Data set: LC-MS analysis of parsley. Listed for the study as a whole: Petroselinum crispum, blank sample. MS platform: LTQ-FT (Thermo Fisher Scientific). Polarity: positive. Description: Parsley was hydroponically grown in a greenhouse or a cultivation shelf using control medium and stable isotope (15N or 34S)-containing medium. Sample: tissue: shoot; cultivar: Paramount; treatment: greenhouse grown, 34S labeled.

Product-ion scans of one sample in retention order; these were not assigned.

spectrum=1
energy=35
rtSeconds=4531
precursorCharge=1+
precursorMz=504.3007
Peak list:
147.0661,9
191.0357,6
207.1372,27
218.9807,4
234.8143,4
251.0915,42
263.1400,7
278.8691,12
294.8105,8
338.9111,19
350.8133,11
379.1294,4
394.9715,4
397.3193,4
418.1616,4
422.6873,5
426.2292,6
426.8549,15
458.0364,4
468.4951,55
469.1187,100
494.9387,4

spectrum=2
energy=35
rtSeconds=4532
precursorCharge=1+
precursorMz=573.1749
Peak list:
194.0116,10
225.2760,12
271.1015,21
279.1590,12
286.7378,60
305.2232,9
349.4001,10
373.1548,46
383.3443,10
385.4163,8
391.0070,15
407.2739,19
409.4352,11
437.1243,9
468.3795,8
475.2373,11
503.1951,8
512.3257,11
512.9567,10
516.5441,17
554.4732,100
555.4099,42

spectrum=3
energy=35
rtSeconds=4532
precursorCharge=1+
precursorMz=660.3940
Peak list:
415.3239,3
446.4197,21
463.4026,21
464.3283,53
590.0270,4
608.2539,100
625.9216,5
643.2803,3

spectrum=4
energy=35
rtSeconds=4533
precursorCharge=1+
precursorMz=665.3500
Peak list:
453.2338,100
454.3433,3

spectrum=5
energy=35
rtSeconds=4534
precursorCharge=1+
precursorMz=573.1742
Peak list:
188.9187,15
203.1287,16
271.2642,13
287.0277,100
292.9986,14
357.4091,17
387.1833,14
403.2220,13
429.3809,26
430.3110,36
441.1091,38
443.2682,14
448.0477,30
499.3267,41
506.0748,17
516.2843,15
536.3892,13
537.8670,25
545.3227,14
549.3391,25
554.2975,71
555.4487,43

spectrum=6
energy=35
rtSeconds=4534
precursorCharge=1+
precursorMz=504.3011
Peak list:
190.9719,4
207.0031,8
207.9838,14
251.1871,12
252.1956,20
264.1573,5
279.0051,5
296.0854,6
301.0897,9
339.0425,4
340.0418,4
351.9653,8
395.7479,3
396.8930,3
397.8199,4
427.7693,8
469.2276,38
470.0063,100
487.4132,4
488.2457,4

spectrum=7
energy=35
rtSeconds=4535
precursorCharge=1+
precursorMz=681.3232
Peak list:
234.8961,5
286.0699,12
301.1658,100
433.1281,4
453.4147,4
455.0903,5
463.3943,3
469.2962,26
477.3520,3
531.1585,3
537.5836,11
538.2213,4
546.8832,4
549.0737,68
595.2420,4
601.2997,5
621.5828,5
635.2955,4
637.5193,5
645.9426,6

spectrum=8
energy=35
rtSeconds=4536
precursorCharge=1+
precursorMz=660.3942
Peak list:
445.2928,24
463.3255,91
607.2955,100

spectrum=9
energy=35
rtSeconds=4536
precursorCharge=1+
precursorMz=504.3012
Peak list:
147.0687,3
207.0296,8
208.0870,7
251.0620,12
251.9932,20
278.8093,3
280.1439,3
295.9976,4
301.1241,4
339.0110,5
339.8303,5
351.6816,4
426.9747,3
427.9379,10
468.9596,8
469.9543,100

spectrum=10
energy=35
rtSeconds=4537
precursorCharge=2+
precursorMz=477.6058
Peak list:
233.0165,13
268.3247,13
269.0635,13
271.0910,10
271.8773,17
273.2007,32
303.0723,9
307.1849,9
316.1351,9
334.2219,31
335.3091,29
336.2760,23
415.2859,14
431.4186,14
435.5718,14
444.9760,11
446.5433,9
449.2311,10
459.1871,100
460.1684,22
463.0171,17
668.9772,51

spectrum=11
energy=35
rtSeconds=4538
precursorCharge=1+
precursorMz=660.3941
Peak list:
445.3106,22
463.2809,89
607.3146,100

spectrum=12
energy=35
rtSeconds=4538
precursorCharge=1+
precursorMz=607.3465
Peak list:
195.0778,8
267.2640,17
269.2310,16
271.1561,28
275.2803,4
285.0919,7
287.2108,5
303.1406,8
321.1148,12
339.2532,27
377.1721,14
395.2307,52
463.4099,30
464.2399,100
475.1507,15
479.4956,6
515.3646,7
529.3754,9
533.1902,7
553.3106,9
571.3401,22
589.3088,37

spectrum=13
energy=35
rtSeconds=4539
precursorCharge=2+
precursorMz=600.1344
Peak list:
457.0735,100
515.3871,3

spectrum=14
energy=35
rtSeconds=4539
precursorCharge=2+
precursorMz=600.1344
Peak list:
457.2400,100

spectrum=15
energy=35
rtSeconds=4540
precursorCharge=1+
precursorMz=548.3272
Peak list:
163.0460,5
190.9705,16
207.0512,27
218.9416,16
234.9894,27
251.0208,52
263.0753,16
279.0529,19
294.9182,17
306.9214,8
322.8767,51
339.1308,5
350.8141,16
368.9241,6
382.6955,6
394.6853,7
412.7684,8
423.0303,4
441.0845,7
470.9114,9
512.2182,26
512.9276,100

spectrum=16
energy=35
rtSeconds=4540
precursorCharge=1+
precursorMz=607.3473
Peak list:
195.0741,8
267.2684,13
269.1872,12
271.1054,14
285.2255,5
303.1451,9
321.2345,12
339.1587,24
377.2477,12
395.2156,51
445.4064,5
463.3439,24
464.2523,100
475.0258,11
479.3465,10
511.4349,5
529.4507,4
533.2288,7
553.2923,8
571.3553,24
588.7424,5
589.4051,42

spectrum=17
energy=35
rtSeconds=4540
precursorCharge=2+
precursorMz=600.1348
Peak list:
457.0987,100
515.3699,3

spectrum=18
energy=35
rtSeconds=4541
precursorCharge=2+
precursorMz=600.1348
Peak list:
457.2571,100

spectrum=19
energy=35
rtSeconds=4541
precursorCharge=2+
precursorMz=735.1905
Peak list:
592.0945,100

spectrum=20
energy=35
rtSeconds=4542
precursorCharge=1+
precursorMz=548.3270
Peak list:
163.1081,4
191.0876,15
207.0697,24
219.0464,16
234.9143,22
250.9819,41
262.9799,15
278.9374,15
294.9431,19
306.9619,8
322.9340,40
338.8081,6
350.8936,13
369.0710,5
382.8564,5
394.8467,5
412.8730,8
422.9319,3
441.1860,8
470.9886,5
511.9722,9
512.9400,100

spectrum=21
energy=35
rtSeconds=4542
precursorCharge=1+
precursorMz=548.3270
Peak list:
190.9296,10
207.0046,18
219.1020,11
234.9104,19
251.0371,31
252.0756,4
262.9849,11
278.9655,15
294.8981,16
307.0236,4
322.9203,32
338.9880,4
350.8680,11
368.9111,5
382.8215,6
394.7582,6
412.8583,7
441.0844,5
470.8309,9
512.0449,16
512.9009,100
514.0059,15

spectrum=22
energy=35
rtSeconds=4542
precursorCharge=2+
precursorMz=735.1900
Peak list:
591.9868,100

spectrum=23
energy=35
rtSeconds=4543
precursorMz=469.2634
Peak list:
169.0657,6
184.0308,23
185.2171,7
198.0187,10
239.1876,8
251.1238,7
265.0627,6
269.1685,5
277.3061,7
297.1641,5
314.0881,5
317.2878,5
319.1729,5
323.2138,5
355.2534,7
381.0815,14
409.3690,19
413.7303,5
428.0193,7
445.5233,6
450.0305,30
451.3479,100

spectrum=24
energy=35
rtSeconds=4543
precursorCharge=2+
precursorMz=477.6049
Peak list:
139.0795,7
271.1504,9
272.0959,12
273.0511,15
274.2279,7
286.0659,36
287.2660,18
288.3001,6
308.1666,6
334.8595,27
375.0909,6
389.4245,12
393.1591,15
404.1255,6
416.1956,8
417.1408,9
419.3469,17
432.0324,6
459.1845,68
460.3319,23
467.1305,9
669.0029,100

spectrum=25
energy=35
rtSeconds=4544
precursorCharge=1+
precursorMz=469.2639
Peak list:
184.0364,18
208.9454,7
233.2026,10
236.9433,9
238.8570,14
259.2407,7
267.9518,12
279.2187,7
281.2757,6
309.0924,10
339.1035,15
368.8378,8
398.3904,7
404.4423,6
405.1463,6
409.3605,15
411.1471,31
427.9820,24
441.3456,10
445.3578,7
449.4657,8
451.3849,100

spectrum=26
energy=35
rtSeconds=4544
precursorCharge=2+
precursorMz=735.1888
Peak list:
592.1492,100

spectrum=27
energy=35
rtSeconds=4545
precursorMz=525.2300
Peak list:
251.0986,12
289.3527,14
306.8447,15
317.2896,51
349.3920,12
353.2521,22
359.2311,19
382.1235,32
390.3583,14
425.3544,14
435.2898,41
441.5065,13
445.4774,13
451.5254,33
464.7891,29
467.1597,35
469.2259,21
489.3022,19
506.2291,20
507.4339,100
508.3508,16
511.5373,13

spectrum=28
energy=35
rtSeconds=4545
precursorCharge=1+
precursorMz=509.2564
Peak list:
257.1221,10
301.1951,100
302.1869,8
377.2184,4
419.2883,11
472.7816,4

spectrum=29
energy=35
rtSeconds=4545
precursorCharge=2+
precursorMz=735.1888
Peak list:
592.0506,100

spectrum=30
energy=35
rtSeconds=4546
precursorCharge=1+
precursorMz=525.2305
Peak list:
265.0290,21
295.2654,24
309.0767,12
317.1126,62
343.2919,16
370.9604,17
377.2991,21
381.7534,54
394.7215,29
405.0565,15
411.3765,15
419.1724,39
420.2317,15
435.1803,38
446.2416,31
451.4133,19
464.1243,16
465.2909,18
467.2858,34
479.3815,15
507.3238,100
510.3724,19

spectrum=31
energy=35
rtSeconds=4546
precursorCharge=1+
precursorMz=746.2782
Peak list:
233.2743,33
326.2666,31
339.0947,19
355.2743,23
365.3812,22
425.4175,27
463.9003,83
543.1123,23
571.6166,25
573.8232,50
579.9606,31
584.2150,37
587.5693,38
602.5864,100
611.3360,85
632.4034,24
645.9109,28
664.7122,59
682.1328,90
683.2171,19
710.3215,25
727.2280,36

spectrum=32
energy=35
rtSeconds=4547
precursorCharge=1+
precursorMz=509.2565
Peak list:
257.1418,10
301.1269,100
302.1388,10
377.2059,5
419.2552,9

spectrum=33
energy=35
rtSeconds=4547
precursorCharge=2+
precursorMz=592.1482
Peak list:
449.2141,100
457.6545,10
458.5751,8

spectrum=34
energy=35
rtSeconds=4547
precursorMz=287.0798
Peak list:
203.0085,100

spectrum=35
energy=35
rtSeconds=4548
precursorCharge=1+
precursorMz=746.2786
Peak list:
231.1733,21
316.0123,29
323.1505,30
326.1494,23
401.1264,26
459.1472,19
460.1736,22
489.0364,27
508.4471,21
573.4987,92
602.4384,100
611.6245,24
616.4671,22
637.2719,23
644.0540,21
654.1773,24
665.3321,46
671.4175,19
682.4267,38
699.3340,32
709.4894,19
727.3937,88

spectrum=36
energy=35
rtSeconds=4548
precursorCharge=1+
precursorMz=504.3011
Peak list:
190.8923,3
207.0255,6
207.9969,5
208.9797,17
251.0686,6
252.1975,9
253.0068,20
265.1242,4
278.9965,4
296.2420,3
297.0779,7
339.9449,4
340.9208,7
352.8715,6
396.8803,5
399.0999,3
428.1097,4
428.8845,9
470.2337,36
470.9547,100

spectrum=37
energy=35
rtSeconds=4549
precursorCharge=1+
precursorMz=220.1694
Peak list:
105.0664,24
121.9567,100

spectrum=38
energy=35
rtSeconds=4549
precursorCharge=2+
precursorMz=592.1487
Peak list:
449.2371,100
457.8927,11
458.7838,6

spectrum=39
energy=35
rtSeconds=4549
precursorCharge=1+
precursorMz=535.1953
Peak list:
163.0267,43
177.0493,61
179.1302,10
253.0942,11
276.9695,8
287.1356,20
341.0733,10
373.0662,100
391.4124,11
402.3898,10
447.3849,12
461.3746,9
473.2547,11
475.9494,52
489.1536,34
490.0735,10
491.1286,29
492.2253,12
516.1722,17
517.0733,64
517.9104,16
520.0784,10

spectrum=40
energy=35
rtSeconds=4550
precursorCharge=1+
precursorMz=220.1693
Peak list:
104.9225,26
121.9493,100

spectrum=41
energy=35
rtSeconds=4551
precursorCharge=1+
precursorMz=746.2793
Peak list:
245.2662,25
271.1263,59
317.2172,48
367.3809,33
417.4335,58
437.4388,42
443.1755,66
461.3226,68
505.5405,33
531.5361,25
551.5120,36
559.0206,32
561.3980,82
563.4814,29
599.3921,73
616.5445,38
665.8849,32
680.7433,70
689.5801,52
701.1749,67
705.8355,40
728.4933,100

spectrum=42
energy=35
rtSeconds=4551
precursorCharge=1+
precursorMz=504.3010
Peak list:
190.8861,4
207.0554,4
208.0103,6
209.1222,13
221.1231,3
251.0683,6
252.2311,10
253.0851,23
265.1778,4
278.8996,4
296.1231,3
297.0398,7
339.8513,3
340.7461,8
352.9726,5
396.8928,5
428.2643,7
428.9257,7
470.0555,18
470.8922,100

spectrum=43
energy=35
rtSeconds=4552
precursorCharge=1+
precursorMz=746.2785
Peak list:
257.9840,28
398.2573,53
427.4555,37
435.4544,100
437.0842,76
439.4863,39
443.1812,28
471.3074,56
519.2704,74
523.1879,40
545.0601,62
546.2437,46
547.7278,49
551.6826,31
595.6122,43
613.7623,37
643.1886,40
651.5899,32
673.1332,74
687.5913,74
695.9709,34
711.3781,92

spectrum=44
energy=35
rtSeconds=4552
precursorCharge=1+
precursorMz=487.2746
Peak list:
198.9883,14
226.2157,6
240.0697,6
262.9093,13
264.8559,8
267.2099,7
285.9859,8
305.2853,10
311.1198,7
344.2797,53
371.3427,6
373.4164,6
375.4089,16
385.1447,19
400.9598,8
431.2575,26
441.1387,7
453.3604,5
457.2218,100
459.8913,6
469.5161,14
472.3634,32

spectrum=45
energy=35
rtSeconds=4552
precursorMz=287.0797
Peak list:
203.0696,100

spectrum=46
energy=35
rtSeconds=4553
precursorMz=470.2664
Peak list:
256.1587,6
267.9096,5
268.8732,8
287.0464,18
292.2964,6
308.2177,6
316.2896,9
380.2162,8
389.2333,5
401.1685,5
412.4898,6
415.2403,5
425.2229,5
429.1352,14
434.4984,8
438.2771,5
439.2274,5
441.2503,14
443.1851,14
449.5488,100
451.2639,6
452.3941,48

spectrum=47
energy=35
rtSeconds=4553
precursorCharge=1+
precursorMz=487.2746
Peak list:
179.1816,6
227.1360,7
271.1522,8
283.9060,9
286.1578,20
303.2710,9
325.1133,10
327.1803,15
342.0320,7
343.9533,24
366.1523,19
395.4585,15
401.1849,8
413.4964,20
421.0860,8
425.2638,10
431.3357,47
445.9056,17
451.1557,17
455.4034,7
457.2779,100
469.2191,13

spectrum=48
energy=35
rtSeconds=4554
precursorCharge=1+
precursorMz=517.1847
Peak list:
160.9842,4
177.0934,60
184.1944,3
199.0688,6
291.2252,39
323.1693,67
355.1890,7
393.1994,8
453.3364,4
471.1970,3
485.2217,100
499.3885,9

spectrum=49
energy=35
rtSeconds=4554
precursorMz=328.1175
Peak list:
110.9681,3
126.0760,3
128.9903,9
143.0923,5
154.9195,4
169.1170,3
202.8103,4
213.0456,5
215.1026,3
226.9028,11
249.1448,8
269.1212,100
281.2749,5
282.2827,4
286.1196,9
287.0892,4
307.1021,15
307.9531,4
309.2499,82
310.3527,30
315.8698,8

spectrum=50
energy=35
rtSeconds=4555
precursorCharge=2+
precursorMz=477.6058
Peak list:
203.0725,12
271.7019,11
284.2334,10
286.1600,48
291.0727,14
334.3227,12
335.2333,96
376.2544,19
389.2627,29
394.3062,12
403.2438,19
426.0849,16
433.9644,9
442.7760,21
457.6167,100
459.3784,18
460.3592,68
461.2642,15
462.9475,78
668.3354,13
669.2065,92
669.9935,49

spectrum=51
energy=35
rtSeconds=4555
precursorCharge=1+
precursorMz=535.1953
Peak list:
162.9268,67
177.0166,51
204.1194,25
287.0941,19
311.0713,18
373.2291,41
374.1615,47
392.8610,35
409.9600,25
412.1846,18
421.0003,24
422.2305,21
471.5687,46
475.7828,18
477.1059,55
490.1150,55
492.2458,39
518.3865,100
519.5607,24
520.2064,16
521.1768,16
526.6731,30

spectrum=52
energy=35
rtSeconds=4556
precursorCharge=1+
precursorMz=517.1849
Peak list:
162.9356,3
177.0533,57
199.0415,6
291.1543,46
323.1028,63
354.9747,11
393.0121,6
485.1954,100
499.3984,8

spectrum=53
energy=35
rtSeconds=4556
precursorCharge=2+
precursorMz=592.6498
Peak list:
449.3507,100
457.9530,9
458.9247,8

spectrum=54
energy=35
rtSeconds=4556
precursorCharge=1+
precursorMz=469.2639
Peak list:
166.1654,8
184.0124,17
214.1840,8
265.1895,8
287.2609,15
294.2314,6
303.3572,7
308.7016,11
344.4067,6
364.2888,16
408.6877,13
434.4381,5
449.1574,86
449.8004,100
451.3667,18
452.3981,22
453.0365,10
455.3143,10
457.3036,10
458.0865,27
459.7017,50
463.9019,9

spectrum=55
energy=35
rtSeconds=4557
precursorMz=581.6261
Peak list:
265.2294,6
287.0547,28
295.0424,12
381.1232,7
393.4300,8
395.2187,7
407.3538,6
409.3386,5
431.3870,7
437.1003,5
438.5165,6
449.0336,18
451.3076,7
469.3345,5
477.4427,6
485.8873,100
503.3848,9
507.2960,7
521.3544,11
523.3328,8
563.1678,37
564.4034,19

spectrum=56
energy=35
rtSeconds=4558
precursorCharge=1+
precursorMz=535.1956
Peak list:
163.0943,56
201.2154,23
265.2659,20
286.2072,32
286.9969,19
336.1769,18
372.2969,28
373.0402,84
374.1898,89
392.2160,36
393.3650,56
399.1407,32
445.6935,21
476.3401,36
477.2769,100
486.2836,22
490.0955,55
492.2281,59
512.9639,43
517.5685,31
518.4577,56
528.0959,22

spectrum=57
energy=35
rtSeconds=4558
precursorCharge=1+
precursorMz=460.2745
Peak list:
163.0411,7
185.1567,4
206.8942,10
234.8906,4
286.2395,9
288.3506,3
295.0461,6
314.2083,4
345.0634,3
368.3139,3
396.9637,3
418.6756,7
422.7550,4
424.3226,23
425.0645,100
432.9573,5
441.5331,5
442.2757,23
443.1334,10
444.8149,7
458.2651,3

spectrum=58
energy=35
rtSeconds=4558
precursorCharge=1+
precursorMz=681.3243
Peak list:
258.1507,8
265.1255,3
286.2112,12
301.0390,100
323.3224,5
433.0558,4
463.0854,11
469.2650,49
536.3440,3
537.5460,12
549.0214,64
591.2248,3
595.0648,9
612.1691,3
635.9357,3
637.1126,4
663.1198,11

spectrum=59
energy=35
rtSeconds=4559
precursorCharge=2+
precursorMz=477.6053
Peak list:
259.1588,17
286.2430,19
298.0916,15
305.4576,42
334.2694,30
335.3498,99
383.4411,14
386.2276,76
389.3730,25
409.1118,15
419.1922,24
425.4790,22
426.3397,66
434.3309,18
457.5439,41
458.1990,15
459.1748,49
460.4077,62
463.0786,21
468.9061,99
669.1243,100
670.2067,67

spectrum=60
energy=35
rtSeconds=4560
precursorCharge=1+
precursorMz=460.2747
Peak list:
207.1215,18
251.2455,3
382.8987,5
424.1654,22
425.0081,100
442.3979,8

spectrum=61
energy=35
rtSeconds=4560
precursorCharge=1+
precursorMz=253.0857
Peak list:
129.0573,11
151.0819,100
168.9556,4
185.0382,3
197.1350,4
225.1023,12
235.1034,4
238.0924,24

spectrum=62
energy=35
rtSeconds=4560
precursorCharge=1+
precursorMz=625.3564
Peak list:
269.3236,16
307.2802,12
321.3522,16
335.2403,11
339.2151,23
385.2330,11
395.1688,11
421.2730,21
435.2310,12
437.3117,17
445.4032,11
453.2872,16
463.4326,12
469.2692,13
481.1870,11
482.2963,19
487.0850,11
493.2557,13
583.3629,17
589.0626,23
593.2496,12
607.3542,100

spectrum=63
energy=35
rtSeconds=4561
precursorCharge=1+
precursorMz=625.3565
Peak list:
223.1995,13
269.3009,8
289.2303,9
301.0292,9
331.0897,11
339.1967,11
341.2442,18
353.1913,10
356.1497,14
411.2450,12
435.3660,19
437.3822,14
453.2493,8
459.1005,12
463.2368,32
482.2175,9
495.2975,9
541.2484,9
565.1489,11
567.1143,12
606.7777,24
607.4866,100
